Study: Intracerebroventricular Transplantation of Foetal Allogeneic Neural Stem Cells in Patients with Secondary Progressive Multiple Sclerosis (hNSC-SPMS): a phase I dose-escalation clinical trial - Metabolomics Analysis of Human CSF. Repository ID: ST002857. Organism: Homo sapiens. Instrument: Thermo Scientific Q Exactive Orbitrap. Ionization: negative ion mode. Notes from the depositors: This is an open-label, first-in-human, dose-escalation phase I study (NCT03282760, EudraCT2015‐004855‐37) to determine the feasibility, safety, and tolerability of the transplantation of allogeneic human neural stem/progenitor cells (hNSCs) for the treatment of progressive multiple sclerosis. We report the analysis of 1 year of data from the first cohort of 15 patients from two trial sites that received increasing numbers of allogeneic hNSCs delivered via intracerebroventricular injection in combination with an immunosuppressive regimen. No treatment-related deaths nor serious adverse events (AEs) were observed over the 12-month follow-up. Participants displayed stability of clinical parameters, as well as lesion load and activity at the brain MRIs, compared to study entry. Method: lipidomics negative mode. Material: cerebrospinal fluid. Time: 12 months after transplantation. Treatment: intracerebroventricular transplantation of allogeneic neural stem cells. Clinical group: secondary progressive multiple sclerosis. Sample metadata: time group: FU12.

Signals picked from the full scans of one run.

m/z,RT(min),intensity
303.1466,0.06,8.3e3
227.1036,0.06,7.4e3
317.1621,0.06,6.7e3
242.0560,0.07,8.6e3
164.0901,0.07,7.9e3
203.0821,0.07,6.2e3
191.9833,0.08,8.3e3
164.0457,0.08,7.9e3
308.1984,0.08,7.8e3
184.0095,0.08,7.7e3
149.0459,0.09,7.4e3
671.0999,0.09,8.2e3
210.1326,0.09,7.1e3
262.8190,0.10,8.8e3
301.0261,0.10,7.5e3
129.0545,0.11,7.6e3
344.0390,0.11,6.9e3
144.1019,0.12,8.3e3
189.0664,0.12,8.0e3
236.9772,0.12,7.0e3
271.1666,0.13,8.1e3
244.1555,0.13,8.0e3
237.1608,0.13,6.4e3
303.1831,0.13,8.6e3
346.0563,0.13,8.2e3
173.0461,0.13,6.8e3
320.1983,0.14,9.1e3
133.0760,0.14,9.0e3
645.1317,0.23,9.6e4
316.9872,0.23,9.4e4
664.6426,0.26,1.1e5
450.9515,0.26,1.1e5
716.7266,0.26,1.1e5
666.5569,0.26,1.0e5
376.8969,0.26,1.0e5
734.7793,0.26,1.0e5
532.7558,0.26,9.9e4
302.8747,0.26,8.9e4
308.7939,0.26,8.8e4
449.0305,0.26,8.5e4
436.8015,0.26,7.9e4
354.9115,0.26,6.8e4
266.9634,0.28,1.1e5
474.9960,0.28,1.1e5
573.1093,0.28,1.1e5
540.7696,0.28,1.1e5
412.8441,0.28,1.1e5
530.7586,0.28,1.1e5
508.7114,0.28,1.1e5
390.7971,0.28,1.1e5
818.7795,0.28,1.0e5
554.7183,0.28,1.0e5
474.7970,0.28,1.0e5
300.8776,0.28,1.0e5
320.8841,0.28,8.8e4
588.9421,0.28,8.6e4
572.1129,0.28,7.6e4
188.0455,0.28,6.7e4
564.8139,0.30,1.1e5
430.9697,0.30,1.1e5
378.9561,0.30,1.0e5
600.8955,0.30,1.0e5
498.8420,0.30,1.0e5
239.0772,0.30,8.8e4
473.0749,0.30,8.0e4
460.8493,0.30,7.7e4
436.9139,0.30,7.1e4
708.8568,0.32,1.1e5
164.0709,0.32,1.0e5
670.8619,0.32,9.6e4
600.9214,0.32,9.0e4
512.9729,0.32,8.8e4
309.0686,0.32,8.1e4
249.0470,0.32,7.5e4
912.8772,0.34,1.1e5
960.8844,0.34,1.1e5
486.8916,0.34,1.1e5
385.0088,0.34,1.1e5
714.8736,0.34,1.1e5
880.9615,0.34,1.0e5
619.0204,0.34,1.0e5
391.0718,0.34,1.0e5
500.9520,0.34,9.9e4
706.9687,0.34,9.8e4
624.8826,0.34,9.1e4
912.9587,0.34,7.3e4
544.9597,0.34,6.7e4
542.8792,0.34,6.0e4
524.9961,0.36,1.1e5
738.9174,0.36,1.1e5
592.9395,0.36,1.1e5
926.9680,0.36,1.0e5
320.9973,0.36,1.0e5
674.9429,0.36,1.0e5
984.9274,0.36,9.6e4
510.9359,0.36,9.5e4
442.9929,0.36,9.3e4
331.0003,0.36,8.9e4
630.9602,0.36,8.8e4
844.9650,0.36,8.6e4
860.9966,0.36,8.4e4
1008.9714,0.36,7.7e4
836.9513,0.36,7.6e4
413.0039,0.36,7.5e4
618.9365,0.36,7.1e4
606.9162,0.36,6.7e4
360.9900,0.36,6.5e4
428.9324,0.36,5.9e4
701.0239,0.36,5.4e4
426.9614,0.38,1.0e5
262.9295,0.38,7.7e4
224.9335,0.38,7.4e4
536.9335,0.38,6.9e4
700.9408,0.38,6.0e4
234.1247,0.38,4.9e4
806.9882,0.38,4.4e4
560.9783,0.40,1.1e5
642.9817,0.40,1.1e5
478.9750,0.40,8.9e4
204.9702,0.40,8.5e4
434.9487,0.40,8.3e4
411.0237,0.40,8.2e4
190.0979,0.40,8.2e4
516.9520,0.40,7.9e4
145.0972,0.40,7.8e4
314.9690,0.40,7.3e4
344.9585,0.40,7.0e4
724.9852,0.40,6.7e4
352.9455,0.40,6.0e4
600.9717,0.40,4.9e4
220.1089,0.40,4.4e4
463.0124,0.40,4.4e4
229.1093,0.40,4.0e4
227.1011,0.41,9.2e4
176.0822,0.41,7.3e4
495.0084,0.41,5.5e4
204.1138,0.41,4.6e4
262.9554,0.41,4.0e4
232.9653,0.41,3.6e4
635.0018,0.41,3.5e4
162.0664,0.41,3.4e4
146.0237,0.41,3.3e4
552.9998,0.41,3.0e4
232.1091,0.41,2.8e4
231.0903,0.41,2.8e4
226.0066,0.41,2.8e4
193.1089,0.41,2.5e4
405.0244,0.41,2.2e4
188.0823,0.41,4.9e4
192.1137,0.41,4.8e4
202.0980,0.41,4.8e4
205.1090,0.41,4.5e4
208.1087,0.41,4.4e4
470.9976,0.41,3.3e4
249.1357,0.41,3.2e4
231.1249,0.41,3.2e4
260.1407,0.41,3.0e4
146.0713,0.41,2.8e4
321.1198,0.41,2.6e4
243.1251,0.41,2.5e4
180.1134,0.41,2.0e4
447.0351,0.42,1.1e5
236.1401,0.42,6.7e4
173.1036,0.42,5.5e4
153.0659,0.42,3.9e4
189.0775,0.42,3.1e4
280.1668,0.42,1.9e4
299.0065,0.43,5.9e4
165.0660,0.43,4.3e4
191.0820,0.43,3.8e4
529.0381,0.43,3.5e4
264.1355,0.43,2.7e4
180.0771,0.43,2.3e4
277.0157,0.44,1.4e4
381.0095,0.44,4.3e4
259.0828,0.44,2.2e4
140.0818,0.44,1.9e4
274.1565,0.44,1.6e4
173.0712,0.45,2.5e4
175.0617,0.45,1.8e4
195.0771,0.45,1.5e4
151.0602,0.45,1.3e4
176.9800,0.46,2.5e4
145.0760,0.46,1.4e4
218.0932,0.48,2.1e4
240.1354,0.48,1.5e4
133.0396,0.49,2.1e4
232.1201,0.49,1.2e4
222.1244,0.49,6.2e4
227.0936,0.49,1.4e4
178.9775,0.49,1.2e4
178.9719,0.49,1.1e4
185.0998,0.49,1.0e4
246.1248,0.50,3.1e4
230.1044,0.50,1.2e4
263.1404,0.50,1.1e4
178.0867,0.50,1.1e4
191.1184,0.50,1.0e4
163.0868,0.51,8.2e4
248.1405,0.51,5.2e4
324.9255,0.51,1.4e4
308.9306,0.51,1.3e4
143.0815,0.51,1.3e4
130.0862,0.51,9.6e3
225.0617,0.52,1.1e5
150.9878,0.52,6.8e4
193.0977,0.52,5.0e4
209.0667,0.52,4.7e4
151.0503,0.52,3.9e4
212.1036,0.52,3.4e4
191.0932,0.52,3.2e4
326.9263,0.52,2.3e4
138.0662,0.52,1.3e4
165.2614,0.52,1.3e4
247.0441,0.52,1.1e4
307.9318,0.52,1.1e4
296.1617,0.52,1.1e4
262.1200,0.52,9.8e3
243.0357,0.53,2.4e4
247.0314,0.53,1.9e4
323.9267,0.53,1.3e4
264.1719,0.53,1.3e4
595.1218,0.53,1.3e4
167.1181,0.53,1.0e4
374.0459,0.53,9.8e3
524.1355,0.53,9.4e3
130.0399,0.53,3.7e4
255.1716,0.53,1.2e4
279.1465,0.53,1.2e4
194.1293,0.53,1.0e4
160.0970,0.53,1.0e4
320.9275,0.53,9.2e3
466.1115,0.53,8.8e3
305.0314,0.54,5.0e4
242.0378,0.54,3.5e4
310.9315,0.54,1.9e4
254.1511,0.54,1.6e4
227.0219,0.54,1.6e4
204.9399,0.54,1.4e4
358.9948,0.54,1.2e4
290.1515,0.54,1.2e4
305.1622,0.55,1.2e4
228.1141,0.55,1.1e4
187.0618,0.55,8.8e3
257.1407,0.55,7.9e3
242.1397,0.55,1.1e4
244.1092,0.55,1.1e4
191.1013,0.55,9.9e3
181.0351,0.57,3.5e4
433.0190,0.57,1.3e4
281.1510,0.57,1.3e4
191.1283,0.57,1.1e4
317.9769,0.57,1.0e4
182.1179,0.57,1.0e4
183.1383,0.57,8.4e3
226.0286,0.58,1.3e4
258.1249,0.58,1.2e4
161.0823,0.58,1.1e4
282.1462,0.58,1.1e4
298.1773,0.58,9.7e3
169.0862,0.58,8.9e3
301.1672,0.58,1.4e4
241.1193,0.58,1.4e4
249.1246,0.58,1.3e4
447.0825,0.58,1.0e4
265.1308,0.58,9.2e3
229.1190,0.58,8.5e3
294.1826,0.60,1.2e4
272.1515,0.60,7.8e3
217.0980,0.60,1.1e4
746.1378,0.60,1.0e4
210.0880,0.60,9.1e3
198.0772,0.60,8.5e3
211.1336,0.60,8.5e3
374.0455,0.61,1.0e4
221.0929,0.61,9.5e3
226.1084,0.61,8.2e3
466.1116,0.61,7.7e3
191.9832,0.62,9.5e3
276.1467,0.62,7.9e3
306.1826,0.62,1.2e4
310.1776,0.62,1.2e4
299.1514,0.62,1.1e4
130.0862,0.62,8.9e3
242.1045,0.62,8.6e3
212.0932,0.62,8.2e3
256.1305,0.62,7.8e3
276.1718,0.63,1.2e4
223.3758,0.63,1.2e4
305.1622,0.63,1.1e4
253.1196,0.63,1.0e4
142.0499,0.63,7.5e3
200.0930,0.64,8.4e3
288.1468,0.65,9.7e3
134.0461,0.65,8.7e3
183.1020,0.65,8.6e3
285.1359,0.65,9.1e3
151.0602,0.65,8.8e3
230.0933,0.65,8.6e3
244.1554,0.65,8.4e3
243.1349,0.66,1.2e4
184.1166,0.66,1.1e4
162.8925,0.67,1.1e5
167.0817,0.67,7.0e4
159.8929,0.67,6.9e4
169.0974,0.67,5.6e4
161.8932,0.67,4.2e4
235.1088,0.67,1.3e4
302.1623,0.67,1.1e4
229.1190,0.67,8.8e3
341.2084,0.67,8.4e3
164.8946,0.67,4.7e4
238.1197,0.67,1.7e4
185.0823,0.68,1.5e4
165.0773,0.68,1.1e4
170.0716,0.68,1.0e4
184.0095,0.68,9.0e3
214.1085,0.68,8.5e3
150.0744,0.68,8.0e3
204.9034,0.69,2.6e4
201.0776,0.69,1.6e4
274.1313,0.69,8.4e3
201.9403,0.69,7.9e3
308.1983,0.69,7.6e3
156.0769,0.69,6.9e3
276.1468,0.69,9.9e3
257.1405,0.69,8.2e3
246.1355,0.69,7.7e3
498.0934,0.70,8.1e3
164.0820,0.72,9.6e4
129.0545,0.72,9.0e3
158.8922,0.72,4.0e4
293.1623,0.72,1.0e4
327.1929,0.72,9.2e3
314.1626,0.72,8.3e3
135.0440,0.73,9.7e3
151.0867,0.74,5.4e4
127.0865,0.74,3.9e4
134.0348,0.74,1.7e4
166.0613,0.74,1.3e4
298.1774,0.74,1.0e4
172.0872,0.74,8.8e3
307.1779,0.74,8.3e3
277.1560,0.74,8.3e3
232.1553,0.74,8.1e3
136.0393,0.74,7.3e3
150.0663,0.74,1.0e5
149.0710,0.74,7.8e4
148.0506,0.74,3.1e4
194.1294,0.74,1.1e4
372.0663,0.74,8.9e3
215.1400,0.74,8.8e3
236.9770,0.74,7.6e3
203.0821,0.74,7.6e3
187.1333,0.74,6.8e3
137.0709,0.75,1.0e5
125.0708,0.75,2.9e4
147.0667,0.75,1.6e4
224.1037,0.75,1.3e4
161.0823,0.75,1.0e4
271.1202,0.75,9.1e3
179.0706,0.75,8.4e3
132.0556,0.76,3.2e4
160.0507,0.76,1.5e4
204.0774,0.76,1.4e4
148.0870,0.76,7.1e3
305.1622,0.76,1.0e4
302.1623,0.76,8.1e3
189.0663,0.76,7.3e3
271.1666,0.77,1.1e4
319.1778,0.77,1.0e4
200.0930,0.77,9.4e3
134.0461,0.77,7.6e3
177.0855,0.77,6.7e3
155.0816,0.78,3.5e4
186.0666,0.78,1.0e4
255.1251,0.78,8.7e3
214.1084,0.78,8.6e3
146.0237,0.78,8.1e3
154.0975,0.79,2.9e4
264.9521,0.79,2.5e4
146.0813,0.79,1.2e4
198.0773,0.79,1.1e4
209.1040,0.79,1.0e4
300.1469,0.79,1.0e4
188.0925,0.79,7.7e3
156.8939,0.79,6.2e4
276.1356,0.79,1.1e4
227.0936,0.79,1.1e4
288.1468,0.79,9.1e3
218.1045,0.79,9.1e3
746.1382,0.79,8.9e3
226.0288,0.79,8.1e3
222.0883,0.79,8.1e3
271.2281,0.79,8.0e3
206.0930,0.80,4.2e4
145.0510,0.80,1.7e4
189.1239,0.80,1.1e4
228.1141,0.80,1.1e4
190.0616,0.80,1.0e4
